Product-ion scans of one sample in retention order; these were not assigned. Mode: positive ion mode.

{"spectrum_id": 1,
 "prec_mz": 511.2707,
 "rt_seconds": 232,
 "moz": [146.9855, 151.0209, 165.0358, 178.9772, 179.0503, 203.0503, 207.0838, 251.0729, 269.0820, 270.0853, 283.0973, 285.0998, 287.0947, 299.1158, 301.1089, 302.1113, 477.2434, 479.2429, 480.2487, 481.2472, 509.2878, 511.2698],
 "y": [7, 13, 10, 10, 8, 15, 8, 35, 100, 12, 16, 7, 12, 9, 77, 15, 7, 70, 20, 8, 11, 91]}

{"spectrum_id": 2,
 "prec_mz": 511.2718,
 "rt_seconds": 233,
 "moz": [91.0576, 178.9783, 179.0517, 203.0480, 205.0687, 207.0853, 213.0211, 249.0596, 250.0606, 251.0717, 268.0775, 269.0828, 270.0868, 283.0979, 301.1086, 302.1139, 314.1212, 479.2423, 480.2462, 481.2498, 509.2663, 511.2707],
 "y": [7, 10, 12, 10, 19, 8, 11, 10, 7, 41, 8, 69, 11, 28, 62, 10, 8, 58, 27, 8, 11, 100]}

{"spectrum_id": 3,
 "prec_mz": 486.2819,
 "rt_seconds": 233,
 "moz": [175.1342, 251.1640, 255.1045, 388.2057, 389.2154, 390.2143, 445.2760, 484.2069, 484.3894, 486.2814],
 "y": [13, 5, 8, 25, 10, 5, 7, 5, 7, 100]}

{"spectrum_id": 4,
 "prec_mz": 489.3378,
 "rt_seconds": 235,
 "moz": [123.1180, 155.0967, 251.1599, 385.2056, 387.2044, 388.2124, 389.2181, 486.2830, 487.2248, 487.2835, 489.3376],
 "y": [5, 5, 11, 7, 6, 12, 9, 20, 9, 9, 100]}

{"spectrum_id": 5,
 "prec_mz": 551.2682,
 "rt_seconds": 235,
 "moz": [134.0992, 158.1177, 186.1127, 187.1171, 251.1567, 347.1956, 348.2015, 439.2165, 495.3027, 517.2925, 536.2152, 549.2777],
 "y": [5, 23, 100, 7, 7, 40, 13, 5, 4, 3, 4, 8]}

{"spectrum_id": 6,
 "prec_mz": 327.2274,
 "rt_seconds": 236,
 "moz": [152.9496, 251.1607, 267.2787, 269.1094, 301.1085, 303.1422, 325.2375],
 "y": [5, 100, 10, 8, 5, 12, 11]}

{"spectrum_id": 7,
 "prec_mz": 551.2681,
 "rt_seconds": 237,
 "moz": [134.0964, 158.1168, 186.1128, 186.1566, 187.1158, 188.1171, 238.0678, 251.1577, 310.1426, 347.1964, 348.2002, 349.2059, 366.1617, 517.2949, 548.2822],
 "y": [6, 33, 100, 3, 13, 6, 3, 4, 3, 69, 13, 5, 5, 3, 3]}

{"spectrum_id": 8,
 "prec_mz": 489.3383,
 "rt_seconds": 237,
 "moz": [121.1048, 251.1627, 385.2043, 387.2052, 388.2090, 486.2831, 487.2493, 489.3373],
 "y": [5, 5, 8, 8, 6, 8, 6, 100]}

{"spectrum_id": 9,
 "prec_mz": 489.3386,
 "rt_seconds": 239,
 "moz": [447.2856, 486.2871, 489.3386],
 "y": [4, 7, 100]}

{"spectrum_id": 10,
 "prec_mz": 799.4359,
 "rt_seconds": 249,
 "moz": [175.1116, 273.1455, 799.4335],
 "y": [5, 5, 100]}

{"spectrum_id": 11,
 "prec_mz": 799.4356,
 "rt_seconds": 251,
 "moz": [273.1479, 799.4362],
 "y": [3, 100]}

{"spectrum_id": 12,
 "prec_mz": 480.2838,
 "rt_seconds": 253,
 "moz": [172.0978, 221.1203, 224.2051, 251.1628, 254.0963, 374.2659, 375.2704, 410.2428, 411.2468, 412.2408, 444.3066, 447.3320, 480.2831],
 "y": [16, 6, 9, 15, 8, 33, 11, 15, 9, 12, 7, 5, 100]}

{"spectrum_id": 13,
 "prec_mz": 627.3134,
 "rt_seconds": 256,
 "moz": [156.0771, 168.0627, 181.0934, 182.0584, 182.1038, 200.0667, 241.1518, 266.1154, 340.1664, 379.1648, 396.2304, 424.2196, 624.0308, 627.3152],
 "y": [8, 10, 28, 4, 6, 6, 17, 7, 8, 6, 5, 14, 8, 100]}

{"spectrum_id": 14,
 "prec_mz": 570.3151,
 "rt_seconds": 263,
 "moz": [122.0578, 129.1081, 161.0592, 222.1189, 223.1310, 274.1406, 275.1451, 313.1564, 344.1930, 350.1722, 426.2302, 434.2247, 570.3139],
 "y": [3, 4, 7, 3, 8, 13, 4, 2, 5, 4, 4, 3, 100]}

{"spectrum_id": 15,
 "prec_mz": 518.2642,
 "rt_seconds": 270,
 "moz": [147.1091, 218.1156, 220.1293, 246.1140, 348.1667, 350.1621, 416.2300, 417.2291, 482.2857, 500.2516, 502.2554, 503.2527, 518.2638],
 "y": [1, 2, 2, 2, 2, 2, 3, 2, 1, 2, 1, 1, 100]}

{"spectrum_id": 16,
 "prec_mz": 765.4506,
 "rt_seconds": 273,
 "moz": [143.0832, 273.1403, 306.1843, 308.1584, 320.2079, 321.1801, 409.2029, 454.2365, 482.2672, 513.2847, 549.2973, 598.3540, 626.3845, 681.3831, 765.4515],
 "y": [1, 1, 1, 1, 1, 1, 1, 1, 1, 1, 1, 1, 1, 1, 100]}

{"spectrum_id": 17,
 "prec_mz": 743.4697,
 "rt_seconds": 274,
 "moz": [114.0538, 114.0915, 142.0865, 143.0902, 162.0914, 168.1023, 169.1049, 190.0858, 199.1455, 217.1547, 218.1584, 244.1316, 247.1426, 275.1737, 302.2061, 360.2263, 384.2466, 469.3006, 576.3750, 577.3779, 578.3779, 743.4700],
 "y": [6, 20, 38, 5, 18, 100, 12, 28, 6, 69, 8, 8, 8, 9, 11, 20, 8, 7, 42, 13, 5, 61]}

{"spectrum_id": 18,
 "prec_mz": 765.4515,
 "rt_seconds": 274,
 "moz": [168.0996, 169.1042, 391.7089, 392.2090, 599.3644, 744.4746, 765.4518],
 "y": [1, 1, 1, 1, 1, 1, 100]}

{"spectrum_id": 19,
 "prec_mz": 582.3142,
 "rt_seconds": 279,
 "moz": [135.0824, 149.0801, 161.0583, 194.0781, 199.1100, 222.1206, 223.1255, 274.1412, 278.1492, 299.1445, 313.1510, 344.1912, 345.1957, 420.2315, 426.2402, 428.2046, 432.2468, 446.2226, 454.2269, 454.3285, 455.2531, 582.3143],
 "y": [4, 2, 5, 2, 3, 5, 5, 11, 2, 2, 3, 14, 4, 2, 4, 2, 2, 3, 2, 2, 2, 100]}

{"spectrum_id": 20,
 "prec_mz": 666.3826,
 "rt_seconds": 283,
 "moz": [402.2363, 447.2523, 448.2520, 479.3186, 521.3183, 546.3232, 547.3317, 567.3184, 638.3801, 666.3833],
 "y": [3, 5, 4, 4, 3, 5, 4, 12, 5, 100]}

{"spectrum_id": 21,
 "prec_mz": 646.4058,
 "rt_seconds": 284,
 "moz": [100.1124, 183.1487, 185.1642, 197.1664, 197.2030, 213.1949, 241.1915, 248.1276, 277.1526, 305.1480, 306.1510, 315.1692, 333.1794, 334.1818, 376.2228, 390.2378, 404.2165, 432.2486, 517.3004, 531.3201, 644.4005, 646.4045],
 "y": [15, 5, 3, 3, 3, 2, 3, 4, 5, 15, 3, 14, 16, 3, 5, 4, 4, 10, 2, 6, 100, 8]}

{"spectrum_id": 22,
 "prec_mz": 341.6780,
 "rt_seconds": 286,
 "moz": [103.0537, 188.0713, 190.0860, 222.1274, 238.1195, 242.1198, 269.1424, 275.0726, 276.0708, 278.1470, 293.0800, 318.6840, 341.6759],
 "y": [6, 7, 6, 6, 6, 8, 9, 8, 8, 9, 8, 6, 100]}

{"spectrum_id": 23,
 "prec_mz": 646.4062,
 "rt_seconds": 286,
 "moz": [100.1124, 155.1529, 183.1484, 185.1637, 248.1278, 277.1550, 305.1501, 306.1495, 315.1696, 316.1711, 333.1805, 334.1827, 376.2244, 390.2368, 404.2174, 432.2483, 433.2525, 531.3161, 545.3297, 626.3898, 644.4016, 646.4046],
 "y": [23, 3, 4, 5, 3, 7, 13, 3, 13, 3, 15, 4, 5, 5, 3, 10, 3, 7, 3, 3, 100, 8]}

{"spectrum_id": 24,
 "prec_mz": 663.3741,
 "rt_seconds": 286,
 "moz": [100.1118, 241.1924, 253.1892, 305.1482, 315.1705, 333.1801, 334.1835, 341.6793, 342.1790, 376.2212, 404.2182, 405.2189, 418.2305, 432.2486, 489.3077, 531.3159, 546.3229, 567.3159, 644.4005, 645.4031, 646.4052, 663.3773],
 "y": [11, 5, 4, 8, 9, 11, 5, 11, 7, 6, 10, 5, 6, 13, 9, 6, 12, 5, 100, 35, 7, 5]}

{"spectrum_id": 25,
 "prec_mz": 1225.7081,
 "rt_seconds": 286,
 "moz": [582.3125, 583.3127, 644.4053, 645.4066, 666.3817, 667.3853, 667.4780, 668.3828],
 "y": [9, 6, 4, 3, 100, 31, 2, 13]}

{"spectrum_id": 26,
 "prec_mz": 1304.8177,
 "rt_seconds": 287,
 "moz": [644.3987, 645.4017, 646.4057, 666.3833, 666.4629, 667.3830],
 "y": [13, 4, 2, 100, 3, 19]}

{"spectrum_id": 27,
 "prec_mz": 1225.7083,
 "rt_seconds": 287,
 "moz": [582.3141, 583.3157, 584.3115, 644.3995, 645.4017, 666.3827, 667.3873, 668.3854, 669.3876],
 "y": [22, 8, 3, 3, 2, 100, 41, 11, 3]}

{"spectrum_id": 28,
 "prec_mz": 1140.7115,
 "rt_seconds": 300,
 "moz": [164.1059, 274.1422, 404.2422, 432.2374, 433.2406, 545.3213, 562.3456, 584.3307, 585.3303],
 "y": [2, 3, 2, 19, 5, 3, 4, 100, 12]}

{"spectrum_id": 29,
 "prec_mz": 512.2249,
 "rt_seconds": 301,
 "moz": [128.1030, 160.0366, 161.0374, 177.0916, 178.0961, 204.0643, 217.0833, 318.1304, 331.1514, 334.1213, 512.2233],
 "y": [4, 11, 4, 17, 4, 4, 6, 6, 8, 3, 100]}

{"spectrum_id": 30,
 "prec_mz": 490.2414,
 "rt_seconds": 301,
 "moz": [129.0675, 144.0549, 149.0984, 159.0810, 162.0677, 177.0913, 178.0940, 179.0972],
 "y": [6, 10, 3, 10, 6, 100, 23, 6]}

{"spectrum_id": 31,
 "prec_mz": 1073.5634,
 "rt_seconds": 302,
 "moz": [508.2717, 512.2253, 513.2281, 514.2332, 584.1846, 584.3302, 585.3318, 586.3355],
 "y": [2, 100, 44, 6, 2, 54, 22, 7]}

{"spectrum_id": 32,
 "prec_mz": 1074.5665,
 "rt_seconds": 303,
 "moz": [331.1586, 512.2238, 513.2276, 514.2225, 584.3279, 585.3306, 586.3394],
 "y": [3, 100, 32, 9, 45, 14, 3]}

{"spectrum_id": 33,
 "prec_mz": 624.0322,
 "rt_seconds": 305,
 "moz": [168.0023, 207.9813, 248.9769, 274.9321, 287.9503, 309.9545, 311.9506, 331.9529, 351.9561, 353.9618, 393.9729, 413.9760, 415.9692, 455.9844, 457.9892, 475.9954, 477.9866, 519.9958, 540.0051, 558.0154, 622.0297, 624.0296],
 "y": [3, 3, 3, 3, 4, 3, 4, 3, 6, 3, 3, 6, 6, 7, 4, 7, 9, 3, 12, 3, 100, 4]}

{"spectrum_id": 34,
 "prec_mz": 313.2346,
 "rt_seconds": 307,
 "moz": [133.0666, 212.2032, 313.2343],
 "y": [4, 6, 100]}

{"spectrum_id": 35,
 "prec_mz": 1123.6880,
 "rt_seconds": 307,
 "moz": [164.1072, 165.1084, 274.1432, 292.1545, 404.2426, 405.2426, 432.2382, 432.3024, 433.2391, 433.3076, 434.2442, 545.3206, 546.3234, 547.3312, 562.3489, 563.3530, 584.3311, 585.3281],
 "y": [24, 6, 18, 4, 37, 10, 100, 3, 32, 2, 3, 39, 15, 4, 10, 6, 6, 4]}

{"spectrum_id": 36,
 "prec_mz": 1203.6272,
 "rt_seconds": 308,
 "moz": [434.2026, 572.2933, 584.3295, 585.3318, 586.3381, 587.3418, 600.2853, 601.2996, 638.2700, 642.2881, 643.2928, 644.2823, 646.2994, 647.3092],
 "y": [6, 5, 100, 30, 6, 5, 10, 5, 11, 38, 23, 15, 17, 6]}

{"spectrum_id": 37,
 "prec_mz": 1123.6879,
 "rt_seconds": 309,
 "moz": [164.1066, 165.1094, 274.1442, 275.1443, 292.1542, 404.2433, 405.2454, 432.2377, 433.2418, 434.2424, 545.3219, 546.3245, 547.3278, 558.3103, 562.3469, 563.3507, 584.3311, 585.3356],
 "y": [23, 4, 18, 6, 6, 31, 10, 100, 23, 4, 43, 15, 4, 2, 13, 6, 7, 2]}

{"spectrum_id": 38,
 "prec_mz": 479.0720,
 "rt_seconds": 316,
 "moz": [98.0624, 120.0475, 156.0209, 157.0226, 158.0175, 158.0459, 253.0740, 254.0763, 255.0718, 382.0174, 383.0247, 384.0150, 385.0165, 479.0715],
 "y": [4, 9, 100, 7, 18, 2, 32, 4, 7, 19, 3, 15, 3, 2]}

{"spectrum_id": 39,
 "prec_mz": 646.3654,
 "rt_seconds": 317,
 "moz": [140.1067, 141.1104, 142.0862, 168.1000, 196.1322, 199.0898, 244.1346, 281.1859, 282.1871, 365.1839, 366.1865, 442.2662, 532.3149, 628.2834, 644.0101, 644.4023],
 "y": [88, 12, 9, 12, 19, 5, 5, 100, 9, 28, 11, 16, 5, 5, 9, 22]}

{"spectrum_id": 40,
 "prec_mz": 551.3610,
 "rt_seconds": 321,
 "moz": [134.0984, 244.1322, 263.1320, 264.1350, 269.1462, 279.1926, 280.1973, 281.1405, 282.1464, 293.2066, 294.2118, 295.1585, 296.1609, 299.1522, 300.1526, 313.1680, 314.1754, 314.2401, 331.1805, 402.2269, 515.3136, 551.3615],
 "y": [7, 8, 13, 5, 5, 71, 16, 41, 7, 27, 5, 29, 6, 16, 7, 52, 20, 5, 33, 5, 4, 100]}

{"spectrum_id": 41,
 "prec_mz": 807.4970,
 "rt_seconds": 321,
 "moz": [263.1276, 281.1393, 295.1582, 296.1577, 299.1550, 301.1700, 313.1665, 314.1710, 331.1778, 332.1753, 380.2613, 551.3597, 552.3627, 553.3652, 554.2736, 640.3974, 650.3601, 786.5134, 807.4968],
 "y": [3, 1, 9, 3, 1, 2, 14, 5, 5, 2, 1, 15, 11, 1, 1, 1, 1, 1, 100]}

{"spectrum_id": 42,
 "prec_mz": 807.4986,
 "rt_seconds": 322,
 "moz": [168.1042, 169.1051, 281.1404, 295.1567, 296.1616, 313.1675, 314.1711, 331.1779, 332.1866, 412.2362, 412.7404, 493.3428, 551.3597, 552.3652, 553.3604, 779.5050, 780.5076, 786.5092, 807.4990],
 "y": [1, 1, 1, 7, 2, 10, 2, 4, 1, 1, 1, 1, 11, 4, 1, 1, 1, 1, 100]}

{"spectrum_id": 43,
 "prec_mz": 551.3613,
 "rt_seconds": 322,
 "moz": [244.1331, 251.1304, 263.1310, 264.1310, 269.1441, 279.1920, 280.1951, 281.1426, 281.1884, 282.1442, 293.2087, 294.2150, 295.1586, 295.2107, 296.1633, 299.1535, 313.1682, 314.1715, 331.1781, 332.1815, 333.1883, 551.3602],
 "y": [6, 4, 36, 8, 4, 95, 23, 51, 6, 5, 38, 7, 34, 4, 11, 25, 74, 19, 35, 5, 4, 100]}

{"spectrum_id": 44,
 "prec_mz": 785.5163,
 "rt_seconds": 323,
 "moz": [111.0800, 114.0551, 128.1069, 156.1012, 168.1018, 186.1114, 210.1482, 211.1441, 213.1586, 231.1700, 232.1735, 233.1299, 241.1908, 261.1581, 313.2123, 315.1700, 344.2550, 370.2678, 545.3322, 546.3323, 618.4206, 785.5161],
 "y": [4, 6, 6, 5, 60, 4, 36, 4, 9, 38, 6, 4, 6, 6, 4, 17, 5, 6, 11, 5, 4, 100]}

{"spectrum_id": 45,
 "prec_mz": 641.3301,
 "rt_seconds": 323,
 "moz": [142.0850, 164.0659, 177.1033, 195.1102, 196.1102, 200.0683, 244.1294, 266.1125, 267.1225, 279.1912, 313.1745, 354.1767, 379.1606, 410.2493, 438.2357, 535.2444, 584.3332, 641.3296],
 "y": [5, 4, 3, 26, 5, 2, 6, 6, 4, 5, 3, 3, 10, 6, 12, 3, 3, 100]}

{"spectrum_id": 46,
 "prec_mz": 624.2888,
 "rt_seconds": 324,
 "moz": [217.0827, 286.1160, 287.1176, 302.1466, 317.1355, 330.1431, 331.9496, 393.9688, 400.1712, 401.1761, 413.9788, 415.9679, 430.1883, 455.9872, 475.9941, 477.9857, 499.2401, 500.2462, 540.0041, 558.0132, 622.0290, 624.2883],
 "y": [5, 28, 4, 7, 6, 7, 4, 7, 7, 6, 4, 7, 5, 4, 6, 9, 21, 5, 10, 9, 95, 100]}

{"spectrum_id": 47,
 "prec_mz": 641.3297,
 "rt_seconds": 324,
 "moz": [142.0847, 156.0802, 182.0796, 195.1103, 200.0683, 211.1425, 244.1366, 263.1925, 266.0773, 266.1131, 279.1943, 280.1967, 301.1793, 333.1852, 355.1833, 387.1895, 408.1867, 410.2379, 438.2354, 584.3221, 585.3246, 641.3289],
 "y": [8, 7, 7, 30, 7, 5, 9, 7, 10, 5, 10, 7, 7, 6, 6, 5, 8, 11, 8, 5, 7, 100]}

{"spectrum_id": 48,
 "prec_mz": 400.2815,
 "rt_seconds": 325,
 "moz": [95.0895, 234.1411, 296.2932, 297.2973, 383.2277, 398.1964, 400.2824],
 "y": [4, 9, 28, 12, 7, 6, 100]}

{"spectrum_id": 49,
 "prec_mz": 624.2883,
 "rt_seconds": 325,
 "moz": [125.9932, 204.9706, 270.9221, 279.1948, 286.1143, 289.9452, 331.9541, 351.9622, 352.9432, 400.1753, 401.1732, 411.9827, 413.9807, 415.9726, 455.9863, 475.9933, 477.9893, 499.2410, 540.0093, 558.0140, 622.0277, 624.2889],
 "y": [4, 5, 4, 5, 15, 3, 5, 4, 4, 5, 4, 4, 5, 4, 8, 6, 10, 10, 17, 4, 100, 34]}

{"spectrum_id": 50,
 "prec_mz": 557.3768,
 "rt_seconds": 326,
 "moz": [121.0633, 221.1367, 253.1379, 265.1660, 301.1740, 302.1773],
 "y": [8, 10, 5, 5, 100, 24]}

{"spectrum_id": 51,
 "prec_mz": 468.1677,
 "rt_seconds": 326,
 "moz": [131.0460, 175.1086, 213.0863, 222.1451, 271.1108, 273.1110, 412.2086, 448.1837, 449.1880, 450.1784, 451.1801, 468.1676],
 "y": [2, 2, 3, 2, 3, 3, 2, 4, 3, 3, 2, 100]}

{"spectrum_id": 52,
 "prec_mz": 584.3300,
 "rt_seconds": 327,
 "moz": [151.0353, 161.0583, 164.1103, 199.1870, 223.1271, 227.1729, 273.1669, 274.1416, 275.1481, 344.1979, 345.2036, 419.2434, 432.2442, 433.2487, 448.2392, 454.2246, 455.2271, 566.4243, 581.3604, 582.3118, 582.3674, 584.3305],
 "y": [4, 8, 4, 4, 6, 3, 3, 3, 6, 6, 3, 4, 3, 3, 4, 3, 4, 3, 21, 3, 16, 100]}

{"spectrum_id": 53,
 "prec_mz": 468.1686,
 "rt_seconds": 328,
 "moz": [107.0836, 120.0897, 123.0784, 140.1062, 147.1162, 175.1093, 213.0840, 237.1072, 272.1152, 273.1096, 290.1339, 406.1542, 412.2076, 448.1818, 449.1856, 450.1802, 451.1872, 465.2430, 468.1677],
 "y": [1, 1, 1, 1, 1, 1, 1, 2, 1, 1, 1, 1, 1, 4, 2, 2, 1, 1, 100]}

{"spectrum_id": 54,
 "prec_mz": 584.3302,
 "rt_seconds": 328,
 "moz": [135.0798, 222.1222, 227.1709, 237.1474, 274.1454, 275.1467, 344.1944, 448.2455, 454.2306, 566.4249, 581.3637, 582.3175, 582.3662, 584.3292],
 "y": [5, 5, 8, 8, 13, 5, 6, 4, 14, 14, 22, 5, 16, 100]}

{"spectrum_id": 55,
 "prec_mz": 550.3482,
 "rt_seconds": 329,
 "moz": [144.1014, 177.0894, 186.1098, 200.1633, 201.1655, 210.1485, 228.1599, 257.1891, 279.1953, 300.1790, 371.2551, 522.3512, 533.3409, 550.3467],
 "y": [7, 7, 7, 21, 7, 20, 29, 4, 8, 24, 13, 6, 5, 100]}

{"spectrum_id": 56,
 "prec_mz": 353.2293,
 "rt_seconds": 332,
 "moz": [121.0661, 129.0665, 135.0848, 139.0348, 147.0850, 165.0901, 183.1031, 209.1176, 227.1274, 247.1116, 263.1986, 265.1082, 265.2015, 277.2097, 287.1983, 319.2231, 320.2310, 321.2040, 353.2287],
 "y": [21, 2, 2, 3, 3, 18, 4, 5, 100, 2, 9, 2, 3, 3, 3, 16, 2, 5, 25]}

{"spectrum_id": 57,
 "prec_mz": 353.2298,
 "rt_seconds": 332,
 "moz": [103.0550, 121.0641, 133.0861, 139.0393, 139.0740, 147.0773, 165.0910, 183.0981, 188.0509, 209.1161, 227.1281, 228.1303, 263.1990, 263.2278, 264.1956, 319.2236, 320.2292, 321.2033, 353.2313],
 "y": [2, 15, 8, 2, 3, 4, 19, 5, 5, 5, 100, 4, 11, 2, 5, 15, 3, 5, 12]}

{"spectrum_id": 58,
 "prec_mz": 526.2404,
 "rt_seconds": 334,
 "moz": [107.0501, 159.0824, 174.0505, 177.0908, 178.0939, 217.0811, 218.0803, 331.1524, 356.7141, 458.2097, 524.2013, 526.2398],
 "y": [5, 7, 9, 24, 12, 12, 13, 18, 8, 5, 5, 100]}

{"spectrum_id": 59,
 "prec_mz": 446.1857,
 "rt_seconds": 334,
 "moz": [119.0846, 121.0652, 140.1060, 145.1024, 147.0793, 147.1171, 149.1316, 154.0604, 168.0772, 175.1109, 189.0889, 191.0634, 211.0899, 223.0945, 271.1071, 273.1057, 288.1326, 289.1737, 315.1819, 387.2346, 427.3029, 446.1852],
 "y": [68, 64, 62, 43, 46, 44, 47, 49, 86, 52, 65, 39, 56, 87, 97, 85, 52, 45, 100, 41, 62, 83]}

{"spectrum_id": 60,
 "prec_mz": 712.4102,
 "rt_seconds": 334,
 "moz": [140.1021, 186.1118, 196.1333, 197.1359, 263.2028, 325.2484, 326.2592, 353.2487, 354.2441, 361.2321, 362.2375, 381.2384, 508.3378, 509.3386, 510.3454, 712.4147],
 "y": [3, 33, 100, 15, 5, 9, 4, 7, 4, 6, 4, 5, 74, 34, 3, 5]}

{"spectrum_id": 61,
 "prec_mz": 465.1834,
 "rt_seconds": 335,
 "moz": [131.0495, 153.0128, 155.0748, 161.0418, 173.0305, 175.1121, 186.0378, 187.0410, 188.0528, 189.0566, 190.0465, 191.0499, 205.0814, 216.0704, 239.0816, 244.0636, 335.1205, 353.1419, 447.1732, 448.1817, 463.2644, 465.1836],
 "y": [4, 7, 4, 4, 11, 3, 6, 4, 100, 15, 5, 3, 3, 3, 3, 5, 7, 5, 6, 8, 3, 58]}

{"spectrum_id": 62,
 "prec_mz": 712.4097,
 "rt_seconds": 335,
 "moz": [112.0753, 186.1116, 187.1141, 196.1333, 197.1361, 198.1394, 210.1454, 268.1565, 325.2515, 353.2431, 361.2319, 362.2335, 376.2063, 381.2369, 508.3365, 509.3385, 510.3407, 710.3516, 712.4068],
 "y": [3, 32, 8, 100, 12, 6, 4, 3, 6, 6, 9, 4, 3, 6, 69, 29, 8, 3, 7]}

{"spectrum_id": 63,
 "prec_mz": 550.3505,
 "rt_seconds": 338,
 "moz": [132.1022, 135.0813, 150.1267, 182.1540, 200.1653, 201.1683, 210.1489, 211.1517, 228.1601, 229.1634, 257.1859, 282.1696, 284.1858, 300.1806, 301.1839, 371.2534, 372.2571, 397.2692, 522.3533, 523.3549, 532.3382, 550.3508],
 "y": [2, 3, 2, 5, 35, 4, 20, 4, 43, 5, 3, 2, 2, 15, 3, 12, 2, 2, 3, 1, 1, 100]}

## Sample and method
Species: Cyanobacteria
Acquired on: maXis
Title: Cyanobacteria Plate 32 33 34
